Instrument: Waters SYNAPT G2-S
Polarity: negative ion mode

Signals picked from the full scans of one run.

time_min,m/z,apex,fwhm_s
12.95,147.067,2.3e2,44
12.95,808.739,2.1e2,32
12.95,154.995,2.0e2,28
13.01,209.079,4.5e2,76
13.01,292.985,4.4e2,31
13.01,502.838,4.0e2,40
13.01,239.067,3.6e2,100
13.01,752.726,3.1e2,56
13.01,322.175,2.4e2,16
13.01,278.970,2.4e2,36
13.01,684.735,1.9e2,72
13.09,830.738,4.4e2,25
13.09,796.706,4.2e2,35
13.09,726.715,3.1e2,25
13.09,754.724,1.7e2,76
13.14,822.743,3.9e2,20
13.14,271.063,3.4e2,64
13.14,817.742,1.9e2,64
13.14,825.728,1.7e2,21
13.22,279.163,1.2e3,20
13.22,293.178,1.1e3,120
13.22,307.194,5.1e2,16
13.22,476.837,4.8e2,20
13.22,748.782,3.8e2,28
13.22,349.908,2.4e2,56
13.28,500.841,1.8e3,33
13.28,652.788,1.5e3,20
13.28,584.803,1.2e3,20
13.28,694.773,1.1e3,56
13.28,129.976,1.1e3,69
13.28,790.761,1.1e3,17
13.28,736.750,1.1e3,20
13.28,542.827,8.4e2,48
13.28,280.908,7.8e2,40
13.28,390.879,7.7e2,84
13.28,820.712,6.8e2,20
13.28,128.959,6.8e2,25
13.28,846.719,6.4e2,56
13.28,418.880,6.3e2,17
13.28,778.732,6.0e2,33
